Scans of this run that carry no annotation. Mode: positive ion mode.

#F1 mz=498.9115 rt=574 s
strong (>30%): 226.953 158.968
medium (5-30%): 90.974 184.892 496.326 227.959 164.906 454.971 302.828 145.104 320.056 495.841 385.100 313.267 496.576 233.073 496.457 118.973

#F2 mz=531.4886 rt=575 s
strong (>30%): 226.952 531.489
medium (5-30%): 158.966 90.976 362.931

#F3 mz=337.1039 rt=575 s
strong (>30%): 135.002 208.906 144.994 291.095 202.899 274.943 190.902 201.170 335.118 234.757 252.865 177.798 226.950 275.123 335.188 184.986 270.979

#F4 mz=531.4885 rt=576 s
strong (>30%): 531.489 226.951
medium (5-30%): 158.965 90.976
weak (<5%): 227.956 397.021

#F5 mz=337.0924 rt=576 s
strong (>30%): 200.953 203.066 151.118 320.295 335.181 90.976 193.082 134.983 208.916 308.103 190.894 335.314 82.916 148.119 168.994 135.003 226.956 333.156

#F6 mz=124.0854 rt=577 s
strong (>30%): 124.087
weak (<5%): 83.057

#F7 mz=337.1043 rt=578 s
strong (>30%): 337.106
weak (<5%): 132.986 335.218 335.183 169.033 311.277 135.010 190.906 184.889 200.947 95.084 316.816 249.107 203.053 270.958 304.296 255.077 282.047

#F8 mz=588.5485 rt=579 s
strong (>30%): 588.554
medium (5-30%): 226.952 216.923 90.976 352.890 252.878 277.249 284.903 354.931 539.434 258.891 586.036 120.988 354.817 95.086 149.006
weak (<5%): 268.125 333.020

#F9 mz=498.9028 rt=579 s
strong (>30%): 226.952 90.974 158.964
medium (5-30%): 362.924 289.087 80.957 497.291 394.974 495.837 280.902 228.956 314.995 302.832 208.965 254.909 366.198 175.034 158.996

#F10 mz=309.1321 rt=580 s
strong (>30%): 309.133
medium (5-30%): 90.975 106.948 200.120 249.917 238.097 306.174 242.920 174.999 184.886
weak (<5%): 172.978 243.000 307.158 174.933 240.905 261.156

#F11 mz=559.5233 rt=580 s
strong (>30%): 559.519
medium (5-30%): 226.951 158.965 90.976 257.025
weak (<5%): 272.986 420.884 521.877 132.989 352.804 457.173 80.950 557.408 188.032 336.920 135.003 200.941 284.304

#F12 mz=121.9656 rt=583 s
strong (>30%): 121.967
medium (5-30%): 103.953 80.940

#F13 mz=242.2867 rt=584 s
strong (>30%): 242.285
medium (5-30%): 85.101 115.960
weak (<5%): 239.920 191.974 233.903 199.112 158.967

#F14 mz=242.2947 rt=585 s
strong (>30%): 107.967 182.192
medium (5-30%): 184.877 213.989 182.902 202.896 231.913 133.073

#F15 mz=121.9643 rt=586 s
strong (>30%): 121.966
medium (5-30%): 122.095 122.072

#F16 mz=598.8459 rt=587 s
strong (>30%): 226.952 362.930
medium (5-30%): 90.975 158.967 294.939 170.045 227.956 461.136 296.996 151.983 298.851 430.960 531.045 352.811 356.037 430.906 566.326 123.044

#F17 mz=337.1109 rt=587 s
strong (>30%): 337.106
medium (5-30%): 132.986
weak (<5%): 269.000 170.963 320.242 201.972 232.089 296.967 226.946 271.885 113.060 298.112 198.990 335.166 162.943 134.996 308.088 270.004

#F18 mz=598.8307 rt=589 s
strong (>30%): 226.952 158.965
medium (5-30%): 362.923 195.970 132.980 90.977 191.012 430.912 460.877 229.016 445.283 253.133 326.953 474.132 237.001 363.925 296.945 477.185

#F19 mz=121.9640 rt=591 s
strong (>30%): 121.966
weak (<5%): 103.956

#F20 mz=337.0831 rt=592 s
strong (>30%): 335.221 79.968 296.978 263.826 333.974 268.965 335.158 111.114 267.084 271.016 134.993 157.160 169.032 184.896 271.075 132.986 335.193 190.881

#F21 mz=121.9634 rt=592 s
strong (>30%): 121.965
medium (5-30%): 108.065

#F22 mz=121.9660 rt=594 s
strong (>30%): 121.966
medium (5-30%): 103.956

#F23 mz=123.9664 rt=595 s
strong (>30%): 123.965 83.059
medium (5-30%): 108.075

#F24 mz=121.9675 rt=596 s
strong (>30%): 121.966
medium (5-30%): 105.480

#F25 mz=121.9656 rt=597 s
strong (>30%): 121.966
medium (5-30%): 122.097 122.069
weak (<5%): 121.077

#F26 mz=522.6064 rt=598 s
strong (>30%): 522.599
medium (5-30%): 90.978 216.922 298.348 226.952
weak (<5%): 184.890 270.318 80.946 268.304 507.424 219.050 320.879 255.067 316.989 282.278 299.357 499.006 139.064

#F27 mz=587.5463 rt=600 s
strong (>30%): 587.550
medium (5-30%): 226.950 158.967 216.922 82.946
weak (<5%): 420.975 420.872 290.840 140.064 217.087 333.947 455.037 128.078 329.234 577.872 585.895 504.959 250.874

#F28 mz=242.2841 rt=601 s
strong (>30%): 242.287
medium (5-30%): 107.967
weak (<5%): 154.004 174.915 172.976 185.081 196.964 178.097 106.951

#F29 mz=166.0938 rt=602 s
strong (>30%): 166.097 124.087
medium (5-30%): 148.086 84.085 110.068 107.049 109.074 125.030
weak (<5%): 82.949 125.104 125.087 120.077

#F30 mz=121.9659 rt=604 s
strong (>30%): 121.966
medium (5-30%): 83.060 79.056 95.057
weak (<5%): 93.065

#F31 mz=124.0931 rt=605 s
strong (>30%): 83.060 97.076

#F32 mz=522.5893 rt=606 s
strong (>30%): 298.349 216.923 226.951 270.318 184.891
medium (5-30%): 90.979 286.995 469.834 80.948 321.868 268.300 463.357 364.901 454.968 498.266 162.998 189.057 492.795

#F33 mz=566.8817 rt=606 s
strong (>30%): 226.955 158.965 430.914 362.928
medium (5-30%): 90.976 564.619 294.942 310.319 327.338 86.902 564.391 230.986 398.919 453.864 563.368 349.165 362.984 498.981

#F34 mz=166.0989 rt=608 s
strong (>30%): 124.088 166.101
medium (5-30%): 125.074 149.082 126.085 122.962 82.049 83.059 107.061 84.044 82.068 150.066 148.057

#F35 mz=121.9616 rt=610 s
strong (>30%): 121.966
medium (5-30%): 122.067 121.079 120.966 121.939

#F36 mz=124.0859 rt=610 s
strong (>30%): 124.087
weak (<5%): 101.945 107.061 121.965

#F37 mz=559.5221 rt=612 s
strong (>30%): 559.520
medium (5-30%): 226.955 90.975 158.974 256.959 352.928 390.949 216.932
weak (<5%): 425.137 354.976 504.297 423.988 364.919 448.993 541.584 254.987 295.900 219.007

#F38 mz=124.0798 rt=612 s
strong (>30%): 83.058

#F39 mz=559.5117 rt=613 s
strong (>30%): 559.518 226.952
medium (5-30%): 90.978 352.893 557.480 354.898 557.357
weak (<5%): 421.051 265.965 457.032 200.950 134.890 297.138 422.800 131.009 389.309 422.882 233.027

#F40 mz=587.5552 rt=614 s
strong (>30%): 587.551
medium (5-30%): 216.926 352.899 226.951 90.974
weak (<5%): 80.948 255.154 372.847 420.881 165.018 386.081 453.003 245.112 272.963 390.951 416.987 384.970 441.237

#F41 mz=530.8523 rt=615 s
strong (>30%): 226.952 90.976
medium (5-30%): 158.965 227.959 147.008 362.920 200.960 161.000 259.129 226.064 256.961
weak (<5%): 125.002 154.987 195.110 401.040 195.968 527.234 527.948

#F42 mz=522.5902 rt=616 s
strong (>30%): 216.924 226.952 298.348 270.316
medium (5-30%): 158.966 299.356 434.976 190.025 218.921 482.981 252.876 324.998 386.870 454.964 284.054 285.925 520.527 80.926

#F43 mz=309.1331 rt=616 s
strong (>30%): 309.132
medium (5-30%): 119.056 242.939 307.137 140.970 175.956 170.012 195.968 241.042
weak (<5%): 169.044 194.018 223.096 240.908

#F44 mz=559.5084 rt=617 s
strong (>30%): 559.514
medium (5-30%): 226.951 90.976 216.927 362.921 158.965 352.896 240.919 501.326
weak (<5%): 484.873 404.794 319.115 556.386 268.304 374.974 557.412 242.289 498.050

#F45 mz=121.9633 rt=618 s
strong (>30%): 121.965
weak (<5%): 119.070

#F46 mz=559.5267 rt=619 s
strong (>30%): 226.950 158.963 352.898 90.976
medium (5-30%): 352.925 216.927 557.510 392.057 258.078 423.990 346.885 490.979 296.319 388.850 391.149 190.903 344.124 490.399

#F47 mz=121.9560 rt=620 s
strong (>30%): 108.948

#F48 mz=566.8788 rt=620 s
strong (>30%): 226.951
medium (5-30%): 158.964 294.939 90.976 362.929 430.916 282.281 310.311 564.646 132.987 310.273 231.060 364.938 564.608 281.278 216.923 498.411 564.824

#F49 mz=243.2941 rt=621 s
strong (>30%): 107.966
medium (5-30%): 85.099 141.163 174.018 179.981 175.939 90.974 172.980

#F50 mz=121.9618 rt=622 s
strong (>30%): 121.965 122.095
medium (5-30%): 120.986 122.077 122.128 121.079

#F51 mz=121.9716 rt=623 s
strong (>30%): 98.950

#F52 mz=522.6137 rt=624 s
strong (>30%): 298.348 226.953 216.925 270.317
medium (5-30%): 80.946 457.030 283.904 520.378 147.002 226.919 122.983 217.074 285.291 406.984 252.891 323.123 391.022 258.962

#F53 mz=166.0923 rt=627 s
strong (>30%): 124.087
medium (5-30%): 125.085 83.058 149.087 148.088 124.064 107.058 126.057 163.905

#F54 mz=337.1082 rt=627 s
strong (>30%): 337.107
weak (<5%): 132.982 269.000 335.219 275.177 179.099 200.952 294.133 271.048 322.729 269.076 237.086 90.973 203.048 269.865 249.156

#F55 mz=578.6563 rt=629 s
strong (>30%): 578.661
medium (5-30%): 226.953 298.350 575.411 170.030 140.966 508.942 576.410 158.968 440.959 399.931 572.440 90.980 467.907 263.957 331.946 160.980 576.182

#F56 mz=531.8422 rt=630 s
strong (>30%): 226.954
medium (5-30%): 90.976 158.966
weak (<5%): 120.988 282.282

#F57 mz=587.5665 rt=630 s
strong (>30%): 90.977 226.950 420.885 216.925 523.023 403.970 536.071 352.908 584.561 230.927 158.965 320.102 184.109 177.047 238.954 123.039 245.983 120.987

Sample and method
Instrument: impact
Preparation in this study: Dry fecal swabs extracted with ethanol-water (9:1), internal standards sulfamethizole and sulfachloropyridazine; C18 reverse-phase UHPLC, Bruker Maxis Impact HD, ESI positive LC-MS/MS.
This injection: run type: standard; method: C18 reverse phase, ESI positive, Maxis Impact HD
Study: Malawi Legume Study
MassIVE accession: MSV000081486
